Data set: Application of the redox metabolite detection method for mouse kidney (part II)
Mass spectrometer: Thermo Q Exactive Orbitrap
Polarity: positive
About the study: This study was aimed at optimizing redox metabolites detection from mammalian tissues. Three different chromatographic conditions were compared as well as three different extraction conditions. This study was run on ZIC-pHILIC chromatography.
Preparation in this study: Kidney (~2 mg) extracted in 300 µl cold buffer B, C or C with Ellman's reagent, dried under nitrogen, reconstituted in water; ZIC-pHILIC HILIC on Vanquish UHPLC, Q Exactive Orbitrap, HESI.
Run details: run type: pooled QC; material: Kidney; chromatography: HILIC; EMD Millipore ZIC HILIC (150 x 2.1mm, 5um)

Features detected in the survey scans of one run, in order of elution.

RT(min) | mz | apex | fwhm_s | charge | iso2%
3.54 | 351.169 | 2.0e5 | 13 | - | -
3.54 | 326.125 | 1.8e5 | 12 | - | -
3.54 | 147.076 | 1.7e5 | 19 | - | -
3.54 | 299.095 | 1.5e5 | 12 | - | -
3.54 | 271.063 | 1.4e5 | 9 | - | -
3.54 | 151.060 | 1.2e5 | 13 | - | -
3.54 | 294.144 | 9.8e4 | 20 | - | -
3.57 | 846.905 | 7.2e5 | 10 | 1 | 20
3.57 | 272.060 | 7.1e5 | 12 | - | -
3.57 | 419.110 | 2.2e5 | 29 | - | -
3.57 | 195.076 | 1.5e5 | 23 | - | -
3.57 | 873.772 | 1.1e5 | 16 | - | -
3.57 | 838.912 | 9.5e4 | 7 | - | -
3.57 | 84.284 | 9.2e4 | 22 | - | -
3.57 | 770.560 | 8.8e4 | 16 | - | -
3.57 | 760.640 | 8.7e4 | 9 | - | -
3.57 | 78.286 | 7.0e4 | 17 | - | -
3.59 | 374.228 | 1.8e5 | 26 | - | -
3.59 | 151.061 | 1.5e5 | 29 | - | -
3.59 | 266.124 | 1.2e5 | 30 | - | -
3.59 | 496.938 | 1.1e5 | 20 | - | -
3.59 | 253.143 | 1.1e5 | 19 | - | -
3.62 | 125.096 | 5.6e5 | 20 | - | -
3.62 | 231.134 | 4.1e5 | 23 | - | -
3.62 | 208.081 | 1.6e5 | 17 | - | -
3.62 | 459.975 | 1.2e5 | 17 | - | -
3.62 | 186.089 | 1.2e5 | 10 | - | -
3.62 | 203.066 | 9.4e4 | 6 | - | -
3.62 | 169.086 | 9.1e4 | 28 | - | -
3.62 | 84.509 | 8.4e4 | 17 | - | -
3.62 | 438.378 | 8.2e4 | 13 | - | -
3.64 | 288.180 | 1.6e5 | 26 | - | -
3.64 | 101.071 | 1.3e5 | 20 | - | -
3.64 | 114.128 | 1.2e5 | 16 | - | -
3.64 | 242.113 | 1.0e5 | 23 | - | -
3.66 | 319.138 | 7.3e5 | 25 | 1 | -
3.66 | 286.103 | 2.3e5 | 17 | - | -
3.66 | 149.071 | 1.4e5 | 17 | - | -
3.66 | 240.142 | 1.2e5 | 84 | - | -
3.66 | 364.196 | 1.1e5 | 22 | - | -
